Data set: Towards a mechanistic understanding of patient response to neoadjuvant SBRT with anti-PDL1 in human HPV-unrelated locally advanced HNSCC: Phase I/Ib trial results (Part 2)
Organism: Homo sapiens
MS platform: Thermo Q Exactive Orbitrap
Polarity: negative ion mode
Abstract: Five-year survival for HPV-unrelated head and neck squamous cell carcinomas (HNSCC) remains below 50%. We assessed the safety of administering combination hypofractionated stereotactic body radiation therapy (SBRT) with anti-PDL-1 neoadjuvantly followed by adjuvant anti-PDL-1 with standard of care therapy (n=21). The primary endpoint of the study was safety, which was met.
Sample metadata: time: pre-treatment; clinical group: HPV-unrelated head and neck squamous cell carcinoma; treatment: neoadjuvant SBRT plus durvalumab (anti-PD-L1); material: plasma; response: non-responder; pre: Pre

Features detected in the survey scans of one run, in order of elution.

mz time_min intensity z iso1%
341.197 1.83 1.0e4 - -
187.133 1.84 1.5e5 - -
136.890 1.84 1.2e5 - -
135.894 1.84 4.4e4 - -
195.102 1.84 3.4e4 - -
297.065 1.84 2.9e4 - -
92.926 1.84 2.3e4 - -
167.107 1.84 2.0e4 - -
132.899 1.84 1.9e4 - -
287.186 1.84 1.8e4 - -
378.241 1.84 1.7e4 - -
158.911 1.84 1.7e4 - -
297.171 1.84 1.6e4 - -
209.102 1.84 1.6e4 - -
155.865 1.84 1.5e4 - -
301.202 1.84 1.5e4 - -
222.066 1.84 1.2e4 - -
290.197 1.85 1.3e5 - -
304.213 1.85 1.0e5 - -
439.167 1.85 9.9e4 - -
149.060 1.85 9.1e4 - -
272.187 1.85 4.3e4 - -
455.247 1.85 4.1e4 - -
213.149 1.85 3.8e4 - -
441.163 1.85 3.2e4 - -
281.139 1.85 2.5e4 - -
134.024 1.85 1.3e4 - -
249.113 1.85 1.3e4 - -
251.128 1.85 3.6e4 - -
183.037 1.86 7.0e4 - -
352.057 1.86 5.1e4 - -
127.112 1.86 1.9e4 - -
209.118 1.86 1.2e4 - -
215.009 1.87 8.4e4 - -
225.062 1.87 6.9e4 - -
211.046 1.87 4.2e4 - -
409.157 1.87 2.7e4 - -
193.086 1.87 2.2e4 - -
209.081 1.87 1.5e4 - -
552.367 1.87 1.2e4 - -
335.021 1.87 1.0e4 - -
169.122 1.88 3.6e4 - -
449.254 1.89 1.8e5 - -
507.223 1.89 1.2e5 - -
310.164 1.89 7.9e4 - -
359.065 1.89 5.4e4 1 17
278.153 1.89 5.2e4 - -
225.149 1.89 3.5e4 - -
223.028 1.89 3.5e4 - -
240.160 1.89 1.8e5 1 15
534.984 1.89 1.6e5 - -
357.207 1.89 1.4e5 - -
747.566 1.89 1.4e5 - -
237.098 1.89 1.2e5 - -
283.104 1.89 1.0e5 - -
161.099 1.89 9.3e4 - -
804.575 1.89 6.9e4 1 46
254.176 1.89 6.8e4 - -
325.166 1.89 6.0e4 - -
329.233 1.89 5.5e4 - -
135.944 1.89 5.5e4 - -
222.120 1.89 5.3e4 - -
253.144 1.89 4.7e4 - -
227.165 1.89 4.4e4 - -
297.119 1.89 4.4e4 - -
295.086 1.89 3.3e4 - -
831.595 1.89 3.3e4 1 32
197.807 1.89 3.2e4 - -
195.810 1.89 2.8e4 - -
182.988 1.89 2.8e4 - -
827.564 1.89 2.7e4 - -
745.550 1.89 2.3e4 1 53
299.186 1.89 2.3e4 - -
208.104 1.89 2.2e4 - -
868.607 1.89 2.1e4 1 52
366.165 1.89 1.9e4 - -
281.176 1.89 1.8e4 - -
245.176 1.89 1.8e4 - -
253.093 1.89 1.8e4 - -
737.538 1.89 1.7e4 - -
199.804 1.89 1.7e4 - -
776.545 1.89 1.6e4 - -
749.573 1.89 1.5e4 - -
857.675 1.89 1.5e4 - -
223.133 1.89 1.5e4 - -
349.203 1.89 1.4e4 - -
302.197 1.89 1.4e4 - -
119.034 1.89 1.3e4 - -
284.267 1.89 1.1e4 - -
267.109 1.89 1.1e4 - -
327.218 1.89 1.1e4 - -
189.094 1.89 1.1e4 - -
311.186 1.89 1.0e4 - -
119.016 1.89 9.9e3 - -
389.275 1.89 9.8e3 - -
403.252 1.89 9.4e3 - -
687.539 1.89 9.4e3 - -
843.658 1.89 9.3e3 - -
855.659 1.89 8.8e3 - -
255.114 1.89 8.3e3 - -
